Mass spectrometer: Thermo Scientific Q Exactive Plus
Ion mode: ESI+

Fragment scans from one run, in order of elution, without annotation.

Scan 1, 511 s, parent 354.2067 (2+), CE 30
219.0659:9 199.1255:9 177.1122:26 155.0993:9 133.0860:53 124.0809:9 102.0675:17 97.4257:9 89.0598:100 87.0443:11 80.0547:19 73.0289:65 68.0643:18 59.0498:11

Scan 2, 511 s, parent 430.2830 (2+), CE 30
413.2576:13 265.1654:12 243.1521:16 237.0763:22 221.1382:21 199.1260:12 193.0497:39 177.1122:32 133.0859:61 102.0674:21 89.0598:100 87.0442:22 80.0548:19 73.0289:31

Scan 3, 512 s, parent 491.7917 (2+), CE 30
789.4487:17 745.4164:17 701.3931:13 483.7806:21 483.2799:20 232.1296:13 180.1022:9 177.1121:15 133.0859:51 99.5598:10 90.0631:10 89.0598:100 87.0441:19 68.0862:16

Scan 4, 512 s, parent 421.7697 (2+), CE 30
292.2276:19 221.1385:23 199.1247:18 177.1124:25 133.0859:58 102.0677:13 97.4258:19 89.0597:100 87.0444:17 84.0810:20 80.0548:13 73.0288:26 67.9507:29 67.9468:12

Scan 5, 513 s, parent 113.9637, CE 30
97.4233:83 91.6144:20 68.9974:26 67.9120:76 67.9079:100 66.2247:24 60.2744:24 51.4243:21 50.3777:22

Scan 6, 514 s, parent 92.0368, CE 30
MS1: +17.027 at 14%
89.0022:29 67.9679:100 67.9637:90 52.0189:59

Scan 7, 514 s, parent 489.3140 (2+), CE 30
481.3029:9 480.8009:17 472.2882:14 243.1518:7 221.1386:13 199.1253:7 177.1122:23 133.0859:59 124.0806:6 102.0675:10 89.0598:100 87.0442:16 80.0547:11 73.0289:14

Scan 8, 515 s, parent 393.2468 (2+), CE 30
370.7355:7 362.7248:13 362.2227:45 243.1511:7 221.1385:12 199.1250:6 177.1123:19 133.0860:50 102.0676:10 89.0598:93 87.0442:12 80.0548:9 73.0289:100 68.4395:7

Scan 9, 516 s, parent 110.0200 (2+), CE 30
206.7535:18 171.2119:15 133.7141:14 131.9929:16 113.3393:15 103.2766:16 97.4279:33 97.4221:34 71.5280:14 67.9532:100

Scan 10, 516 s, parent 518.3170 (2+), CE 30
501.2959:10 500.7982:16 492.2856:8 221.1389:11 191.0917:8 177.1124:22 147.0652:10 133.0860:58 131.0703:10 109.0574:8 103.0391:63 89.0599:100 87.0442:44 73.0290:14

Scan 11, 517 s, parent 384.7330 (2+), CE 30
362.2227:20 221.1387:17 199.1254:10 182.0812:20 177.1122:23 164.0708:9 133.0859:47 102.0673:8 101.0598:8 89.0598:94 87.0442:10 80.0547:8 73.0289:100 67.9073:7

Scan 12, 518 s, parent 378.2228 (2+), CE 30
355.7121:8 347.6997:12 347.1988:21 177.1128:11 133.0862:28 131.0706:8 117.0548:8 103.0756:8 103.0390:26 89.0598:66 87.0442:23 73.0290:100 67.8629:16 59.0499:9

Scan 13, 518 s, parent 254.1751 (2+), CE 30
356.2785:4 355.2745:23 341.2589:4 327.2815:4 222.6686:9 222.1674:29 213.6637:11 213.1620:28 208.1700:9 199.6659:26 199.1645:100 185.6693:7 185.1669:28 84.0809:7

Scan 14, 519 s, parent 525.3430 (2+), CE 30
1005.6194:7 1004.6229:18 987.5951:7 525.3461:9 517.3351:8 516.8322:12 221.1392:8 180.1021:8 177.1122:23 133.0860:61 103.0391:10 89.0598:100 87.0442:24 73.0289:8

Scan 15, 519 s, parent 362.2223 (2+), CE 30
221.1382:7 199.1254:9 177.1121:22 164.1043:4 155.0989:11 146.0939:4 133.0859:53 124.0807:6 102.0675:12 89.0598:100 87.0442:9 80.0547:17 73.0289:27 58.0419:8

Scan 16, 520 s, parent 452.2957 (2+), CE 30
435.2689:13 243.1526:16 229.6519:22 221.1384:23 199.1248:20 177.1119:24 133.0859:60 124.0808:15 102.0680:14 89.0598:100 87.0442:23 80.0547:28 73.0289:23 68.2270:17

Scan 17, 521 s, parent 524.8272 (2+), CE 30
243.1519:7 221.1386:17 199.1253:9 180.1020:9 177.1122:26 155.0992:4 133.0860:66 124.0808:5 103.0390:11 102.0675:8 89.0598:100 87.0442:20 80.0548:10 73.0289:14

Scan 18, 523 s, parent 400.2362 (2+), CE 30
383.2186:9 382.7184:24 360.2067:12 177.1123:9 147.0652:8 133.0859:28 131.0705:9 103.0754:16 103.0391:38 89.0598:59 87.0442:45 73.0289:100 67.8869:13 59.0498:18

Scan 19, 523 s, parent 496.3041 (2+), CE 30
488.2943:11 487.7935:12 479.2770:11 221.1384:9 177.1123:25 147.0657:10 133.0860:55 131.0705:8 103.0390:73 97.4269:7 89.0599:100 87.0443:39 80.0548:8 73.0290:11

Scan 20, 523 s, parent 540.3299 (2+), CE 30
540.3323:9 531.8159:9 523.3118:11 522.8127:17 229.6524:10 221.1393:10 177.1122:23 147.0655:11 133.0860:56 131.0703:9 124.0806:8 103.0390:62 89.0599:100 87.0443:45

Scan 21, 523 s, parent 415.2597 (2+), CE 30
392.7510:9 384.7373:12 384.2360:28 243.1525:5 221.1390:8 205.1074:6 177.1120:18 133.0859:49 102.0679:7 101.0599:8 89.0598:95 87.0442:13 80.0548:8 73.0289:100

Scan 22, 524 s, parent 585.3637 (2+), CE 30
585.3723:9 567.8461:13 558.8413:8 273.6779:5 250.6571:9 228.6444:7 221.1387:7 177.1124:18 133.0860:49 131.0702:10 117.0912:5 113.0600:6 89.0599:69 87.0442:100

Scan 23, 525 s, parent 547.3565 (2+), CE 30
1049.6488:7 1048.6516:16 1031.6259:5 547.3608:9 539.3455:4 538.8430:15 422.1565:7 221.1387:9 177.1123:23 133.0861:56 131.0702:5 103.0391:9 89.0599:100 87.0443:27

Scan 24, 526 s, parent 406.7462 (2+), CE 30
384.2357:14 355.1180:6 282.1338:6 243.1520:6 221.1386:15 199.1253:12 177.1122:21 133.0859:55 102.0675:9 89.0598:97 87.0442:11 80.0547:9 73.0289:100 67.8322:10

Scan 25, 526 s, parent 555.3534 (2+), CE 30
547.3419:9 546.8415:12 538.3290:6 524.8278:15 251.6648:7 243.1504:8 221.1388:15 199.1254:9 177.1123:25 133.0860:63 102.0676:9 89.0599:100 87.0443:20 80.0548:7

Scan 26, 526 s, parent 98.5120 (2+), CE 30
131.9741:8 115.9646:7 113.9642:11 90.9479:9 87.0042:19 81.0702:100 79.0547:51 72.9377:15 71.0498:9 70.0658:11 67.8658:19 67.8616:24 55.0550:13 53.0392:14

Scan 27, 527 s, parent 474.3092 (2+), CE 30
237.0761:89 229.6522:13 221.1389:17 199.1263:11 193.0497:40 182.0928:29 177.1122:21 133.0860:62 102.0676:19 89.0599:100 87.0441:21 80.0548:22 73.0290:21 67.8451:14

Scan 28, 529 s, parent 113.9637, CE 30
102.4032:14 97.4273:34 97.4218:18 87.7549:14 82.1224:13 68.6054:15 68.2020:100 56.8503:17

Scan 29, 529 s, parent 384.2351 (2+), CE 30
221.1382:10 199.1251:8 177.1122:25 164.1044:4 155.0990:9 133.0859:49 124.0808:8 102.0675:13 89.0598:100 87.0442:10 80.0547:17 73.0289:29 67.8865:4 58.0419:8

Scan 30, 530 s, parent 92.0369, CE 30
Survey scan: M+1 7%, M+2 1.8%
89.0020:100 52.0189:88

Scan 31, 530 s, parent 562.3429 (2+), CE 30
562.3493:17 553.8309:13 545.3265:10 544.8254:16 221.1382:15 177.1123:20 147.0652:11 133.0859:64 131.0702:8 103.0390:66 102.0676:9 89.0598:100 87.0442:47 80.0548:10

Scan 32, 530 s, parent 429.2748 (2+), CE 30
812.4917:14 305.1138:31 287.1031:30 221.1386:11 177.1123:17 133.0859:39 126.0913:8 103.0756:12 103.0388:9 97.4244:16 89.0598:76 87.0444:19 73.0289:100 67.9727:23

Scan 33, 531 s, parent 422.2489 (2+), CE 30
405.2336:7 404.7302:26 382.2205:9 221.1388:8 177.1121:15 147.0653:8 133.0858:39 103.0752:25 103.0390:41 102.0677:7 89.0598:81 87.0442:48 73.0289:100 59.0498:27

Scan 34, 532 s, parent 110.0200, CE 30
97.4243:85 91.1961:24 90.5016:23 71.9320:21 68.1288:100 68.1247:51 64.4520:24

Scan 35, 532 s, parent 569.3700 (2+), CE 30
1093.6794:7 1092.6771:17 1075.6558:5 569.3714:17 561.3603:6 560.8588:15 221.1384:12 177.1123:24 133.0859:65 103.0391:7 102.0677:5 89.0598:100 87.0442:26 80.0549:5

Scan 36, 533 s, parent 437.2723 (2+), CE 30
415.2624:8 414.7624:15 406.7509:12 406.2487:24 221.1387:9 199.1254:7 177.1120:19 133.0859:52 102.0676:9 89.0598:87 87.0442:11 80.0549:7 73.0289:100 67.8433:10

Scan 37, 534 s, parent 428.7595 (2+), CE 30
406.2494:9 243.1525:6 221.1385:12 205.1073:5 199.1257:9 177.1122:23 155.0993:4 133.0860:52 102.0679:6 101.0598:8 89.0599:94 87.0442:13 80.0548:7 73.0289:100

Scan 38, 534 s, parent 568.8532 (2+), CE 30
283.1760:5 243.1522:9 229.6520:5 221.1386:19 199.1256:11 177.1123:29 133.0860:68 131.0703:7 124.0809:6 103.0390:8 102.0677:7 89.0599:100 87.0442:23 80.0547:8

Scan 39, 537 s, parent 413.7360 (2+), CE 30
243.1525:5 221.1388:12 199.1250:8 177.1121:20 133.0859:49 117.0913:5 103.0390:25 102.0679:6 89.0598:84 87.0442:31 80.0549:8 73.0289:100 67.9072:9 59.0498:13

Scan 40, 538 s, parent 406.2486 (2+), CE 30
221.1385:10 199.1256:10 177.1122:28 164.1043:4 155.0990:9 133.0860:56 124.0807:7 102.0676:12 97.4238:4 89.0598:100 87.0442:11 80.0548:16 73.0289:27 58.0420:6

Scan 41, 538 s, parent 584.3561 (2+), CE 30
584.3582:19 575.8448:11 567.3368:9 566.8384:20 229.6526:7 221.1384:14 177.1122:24 147.0654:13 133.0859:68 131.0702:11 103.0389:71 102.0676:7 89.0598:100 87.0442:50

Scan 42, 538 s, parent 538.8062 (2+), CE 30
235.1174:7 221.1386:9 199.1257:9 191.0913:7 177.1122:25 147.0653:10 133.0860:58 131.0704:13 103.0753:10 103.0390:93 102.0674:9 89.0598:100 87.0442:54 80.0547:6

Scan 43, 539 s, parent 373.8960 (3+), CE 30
283.1748:4 221.1379:6 199.1256:5 177.1121:30 155.0991:11 146.0939:8 134.0898:4 133.0859:78 124.0807:13 102.0676:28 90.0632:4 89.0598:100 87.0442:18 80.0547:34

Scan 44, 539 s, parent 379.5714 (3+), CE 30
283.1747:6 221.1384:16 199.1253:15 177.1122:41 155.0988:12 146.0936:8 133.0859:79 124.0809:16 102.0676:18 97.4270:6 89.0598:100 87.0442:16 80.5565:6 80.0547:26

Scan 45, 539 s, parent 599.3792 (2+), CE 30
599.3847:12 591.3680:10 590.8669:24 582.3539:6 568.8541:8 251.6648:8 243.1521:7 229.6520:8 221.1388:13 177.1122:24 133.0860:67 102.0676:9 89.0598:100 87.0442:19

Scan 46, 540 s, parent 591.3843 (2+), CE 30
591.3766:4 283.1754:4 243.1520:5 229.6516:6 221.1385:16 199.1254:7 177.1122:29 133.0859:65 131.0704:5 103.0389:10 102.0677:6 90.0632:4 89.0598:100 87.0442:24

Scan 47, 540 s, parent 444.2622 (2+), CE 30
444.2654:7 427.2443:11 426.7436:20 404.2334:10 221.1389:8 177.1119:13 147.0650:9 133.0859:40 103.0753:17 103.0390:39 89.0598:73 87.0442:43 73.0655:7 73.0289:100

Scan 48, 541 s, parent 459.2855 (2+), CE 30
436.7749:17 428.7632:8 428.2619:19 243.1517:8 229.6520:7 221.1382:10 180.1022:11 177.1120:22 133.0859:57 102.0677:8 89.0598:94 87.0442:17 80.0548:8 73.0289:100

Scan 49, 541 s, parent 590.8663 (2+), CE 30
251.6648:5 243.1518:7 229.6521:7 221.1386:17 199.1249:7 177.1122:26 155.0989:5 133.0859:73 131.0701:5 124.0807:5 103.0391:8 102.0676:7 89.0598:100 87.0442:23

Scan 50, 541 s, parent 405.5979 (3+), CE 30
394.5819:7 353.1002:10 265.1655:7 243.1521:11 221.1386:22 199.1253:18 177.1124:41 155.0991:11 133.0860:82 124.0809:16 102.0676:19 97.4251:7 89.0598:100 87.0442:19

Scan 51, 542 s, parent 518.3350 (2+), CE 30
509.8197:6 463.2927:6 251.6643:6 237.0761:100 221.1387:10 193.0497:85 177.1125:15 149.0236:14 133.0859:37 102.0678:6 89.0598:56 87.0442:10 80.0547:7 73.0290:10

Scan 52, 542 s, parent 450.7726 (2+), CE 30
428.2624:7 243.1526:5 221.1389:15 205.1085:7 199.1253:10 177.1121:22 133.0860:48 124.0809:6 102.0676:7 89.0598:85 87.0442:13 80.0549:8 73.0654:4 73.0289:100

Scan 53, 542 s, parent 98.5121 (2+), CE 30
131.9741:10 116.9945:6 113.9638:16 87.0042:21 81.0702:100 79.0546:55 72.9377:12 70.0655:11 67.8014:52 67.5879:6 57.9354:13 56.9429:7 55.0549:13 53.0392:9

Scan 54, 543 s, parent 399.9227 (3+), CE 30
591.3556:4 503.3063:5 283.1750:6 243.1516:11 237.0750:9 221.1387:25 199.1259:17 177.1122:41 155.0993:11 133.0860:76 124.0809:10 102.0677:14 89.0599:100 87.0443:19

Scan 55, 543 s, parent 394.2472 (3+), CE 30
283.1752:5 243.1511:7 221.1384:16 199.6278:4 199.1252:14 177.1122:40 164.1046:8 155.0993:15 133.0860:82 124.0807:11 102.0676:20 90.0633:4 89.0599:100 87.0442:14

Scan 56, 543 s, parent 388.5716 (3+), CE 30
283.1748:4 221.1390:9 199.1254:9 177.1123:35 164.1040:5 155.0991:16 146.0939:5 133.0860:70 131.0704:5 124.0807:12 102.0676:29 97.4269:4 89.0598:100 87.0442:14

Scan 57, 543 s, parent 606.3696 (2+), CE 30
606.3709:31 597.8574:10 589.3566:8 588.8518:15 251.6655:6 229.6517:9 221.1385:11 177.1122:24 147.0652:12 133.0859:67 131.0702:13 103.0390:72 89.0598:100 87.0442:51

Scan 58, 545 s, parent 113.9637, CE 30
112.4001:84 97.8650:75 70.3452:100 60.7560:94 59.5975:76 55.8918:71 55.5962:73

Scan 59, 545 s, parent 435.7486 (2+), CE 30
413.2399:4 243.1523:5 221.1384:10 199.1252:6 177.1125:18 133.0860:47 131.0701:8 103.0390:31 102.0678:5 89.0598:84 87.0442:28 80.0548:8 73.0289:100 68.4535:6

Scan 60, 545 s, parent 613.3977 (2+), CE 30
1180.7286:11 613.3992:24 605.3828:6 604.8805:16 586.3602:6 221.1384:13 199.1254:6 177.1122:30 175.0968:6 133.0860:73 131.0703:6 103.0390:9 89.0599:100 87.0442:26

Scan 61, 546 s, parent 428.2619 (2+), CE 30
221.1388:12 199.1254:14 177.1122:27 155.0991:8 146.0939:4 133.0859:55 124.0808:8 103.0390:6 102.0676:13 97.4249:7 89.0598:100 87.0442:22 80.0547:15 73.0289:36

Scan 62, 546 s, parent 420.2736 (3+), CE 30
547.3339:6 409.2553:7 408.9228:12 265.1645:10 243.1517:12 221.1385:29 199.1255:17 177.1123:44 155.0994:14 133.0860:82 124.0808:12 102.0676:16 89.0599:100 87.0443:21

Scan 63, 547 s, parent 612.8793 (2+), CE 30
251.6657:6 243.1514:8 229.6520:6 221.1386:17 199.1253:8 177.1122:29 133.0860:70 131.0703:6 124.0809:5 117.0909:5 103.0391:9 102.0678:8 89.0598:100 87.0443:22

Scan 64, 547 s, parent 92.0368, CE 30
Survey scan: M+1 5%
89.0023:79 66.9412:33 52.0190:100

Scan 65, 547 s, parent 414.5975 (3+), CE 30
283.1754:6 265.1648:5 243.1519:8 221.1387:25 199.6278:5 199.1255:18 177.1123:42 155.0992:10 146.0940:6 133.0860:83 124.0809:11 102.0676:16 89.0599:100 87.0443:18

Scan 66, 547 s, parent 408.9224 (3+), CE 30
352.2231:8 243.1519:10 221.1387:20 199.1254:20 180.1016:10 177.1122:43 164.1049:8 155.0994:13 146.0942:7 133.0860:86 124.0807:14 102.0676:25 89.0598:100 87.0443:15

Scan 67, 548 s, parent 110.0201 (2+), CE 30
202.1700:14 129.7442:14 112.7814:14 97.4249:71 88.4216:14 80.3166:13 67.7872:100 67.7831:33 64.8360:17

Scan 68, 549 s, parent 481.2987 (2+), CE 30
459.2902:8 458.7890:15 450.7769:8 450.2753:13 221.1388:10 199.1248:7 177.1123:19 133.0860:50 102.0676:9 89.0598:88 87.0442:14 80.0548:8 73.0289:100 67.9841:6

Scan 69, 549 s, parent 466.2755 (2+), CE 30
449.2589:10 448.7575:23 221.1394:7 205.1069:7 177.1125:10 147.0655:8 133.0860:30 131.0704:8 103.0754:7 103.0390:36 89.0599:55 87.0442:39 73.0289:100 67.9814:6

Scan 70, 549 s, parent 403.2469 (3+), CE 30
221.1384:9 199.1252:11 177.1122:36 168.1072:4 164.1044:6 155.0991:14 146.0938:8 133.0859:75 131.0705:4 124.0807:16 111.0730:4 102.0676:32 89.0598:100 87.0442:16

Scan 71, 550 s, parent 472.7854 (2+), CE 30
450.2735:5 243.1528:7 221.1387:12 205.1076:6 199.1251:7 177.1124:19 133.0859:51 124.0808:5 102.0676:10 89.0598:88 87.0442:16 80.0547:8 73.0652:5 73.0289:100

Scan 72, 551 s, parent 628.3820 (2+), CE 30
628.3839:36 619.8715:15 611.3643:13 610.8642:24 251.6644:9 229.6516:8 221.1384:12 177.1122:25 147.0652:16 133.0859:78 131.0702:11 103.0390:74 89.0598:100 87.0442:48

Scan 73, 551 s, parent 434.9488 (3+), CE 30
547.3340:7 423.5971:10 243.1518:19 229.6516:8 221.1388:34 199.1252:20 177.1123:58 155.0991:16 146.0935:8 133.0859:100 131.0704:9 124.0811:12 103.0389:13 102.0675:20

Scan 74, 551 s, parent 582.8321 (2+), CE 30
565.2748:14 239.0819:12 238.0796:14 237.0757:18 221.1393:10 194.0531:13 193.0496:18 177.1124:22 147.0652:13 133.0860:68 131.0705:13 103.0390:100 89.0599:91 87.0442:50

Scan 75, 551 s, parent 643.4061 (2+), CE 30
643.4078:27 635.3956:14 634.8939:29 612.8777:7 273.6783:6 251.6646:9 243.1521:7 229.6521:10 221.1387:15 177.1123:31 133.0860:86 131.0704:7 102.0677:10 89.0599:100

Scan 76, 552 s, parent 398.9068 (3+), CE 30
255.1955:15 221.1387:18 199.1250:14 177.1128:40 147.0654:17 133.0861:89 129.0544:12 124.0809:14 103.0390:56 102.0677:29 101.0600:13 97.4229:11 89.0598:100 87.0442:51

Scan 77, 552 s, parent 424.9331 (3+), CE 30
407.9125:9 407.5796:16 221.1389:20 199.1254:15 177.1122:33 175.0968:10 147.0656:9 133.0860:85 131.0705:12 129.0547:9 109.0572:11 103.0390:52 102.0676:13 89.0598:100

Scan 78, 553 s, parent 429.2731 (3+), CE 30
283.1751:6 265.1650:8 243.1517:12 221.1388:30 199.1256:20 177.1123:48 155.0992:11 146.0941:6 134.0895:6 133.0860:94 124.0810:12 103.0391:6 102.0676:22 89.0599:100

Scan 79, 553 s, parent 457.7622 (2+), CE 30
221.1386:9 199.1251:4 177.1122:18 133.0859:50 131.0705:7 117.0911:4 103.0754:4 103.0390:26 102.0677:5 89.0599:85 87.0442:46 80.0547:6 73.0655:4 73.0289:100

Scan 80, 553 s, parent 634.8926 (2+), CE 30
251.6647:8 243.1519:9 229.6521:10 221.1389:19 207.6385:6 199.1254:8 177.1122:33 133.0860:81 131.0703:7 124.0808:5 117.0911:5 103.0390:7 102.0676:8 89.0598:100

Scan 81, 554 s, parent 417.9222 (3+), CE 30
294.1364:35 283.1761:7 221.1388:15 199.1255:12 177.1123:45 168.1066:5 164.1046:7 155.0992:17 146.0939:9 133.0860:89 124.0808:19 102.0676:32 89.0599:100 87.0443:19

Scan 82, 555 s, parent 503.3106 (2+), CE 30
503.3106:8 480.8003:13 475.2925:9 472.2870:7 243.1517:6 221.1384:11 177.1122:21 133.0859:56 102.0675:9 89.0598:100 87.0443:14 86.0603:11 80.0546:8 73.0289:89

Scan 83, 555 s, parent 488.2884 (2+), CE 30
488.2892:15 471.2718:6 470.7704:18 177.1122:14 147.0654:7 133.0860:39 131.0703:9 103.0754:16 103.0390:38 97.4243:7 89.0598:70 87.0442:38 73.0289:100 67.7744:13

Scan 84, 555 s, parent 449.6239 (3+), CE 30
438.6097:9 438.2740:10 431.3366:9 265.1651:8 243.1514:14 221.1387:36 199.1254:19 177.1123:46 155.0987:11 133.0860:100 131.0706:7 124.0810:12 117.0906:7 102.0675:19

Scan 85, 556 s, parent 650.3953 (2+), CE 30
650.3973:72 641.8833:25 633.3788:15 632.8788:36 273.6779:11 229.6523:11 221.1384:14 177.1123:35 147.0651:17 133.0860:100 131.0707:17 117.0910:12 103.0391:96 102.0677:13

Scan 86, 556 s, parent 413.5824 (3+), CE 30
397.2795:22 221.1387:17 199.1256:11 177.1123:37 155.0992:12 146.0939:7 133.0860:80 131.0704:12 124.0808:9 117.0909:17 103.0390:45 102.0675:22 89.0598:100 87.0442:43

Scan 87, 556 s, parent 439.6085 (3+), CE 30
422.5879:13 422.2557:18 243.1520:13 221.1391:24 199.1261:13 177.1124:42 175.0962:15 155.0991:13 133.0860:100 131.0703:21 124.0809:15 109.0574:11 103.0391:66 102.0677:18

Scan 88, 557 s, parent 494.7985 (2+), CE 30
472.2888:5 243.1516:9 221.1390:16 205.1078:6 199.1255:10 177.1123:24 133.0860:58 124.0808:8 102.0677:10 97.4243:5 89.0599:91 87.0442:17 80.0547:9 73.0290:100

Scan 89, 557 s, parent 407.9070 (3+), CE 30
352.2229:12 221.1389:15 199.1258:11 195.0655:12 177.1125:39 155.0991:17 146.0939:11 133.0860:84 124.0811:19 103.0391:47 102.0677:26 97.4226:9 89.0599:100 87.0443:46

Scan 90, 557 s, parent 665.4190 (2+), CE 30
665.4221:40 657.4090:20 656.9064:40 251.6650:13 243.1521:10 229.6524:13 221.1388:16 199.1255:8 177.1124:40 133.0861:100 131.0703:8 124.0807:8 117.0912:8 102.0676:14

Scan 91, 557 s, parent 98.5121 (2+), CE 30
131.9743:10 113.9639:20 98.5121:9 87.0042:32 81.0702:100 79.0546:46 72.9378:15 71.0498:11 70.0656:13 67.7845:33 67.7803:23 57.9356:11 55.0550:10 53.0394:13
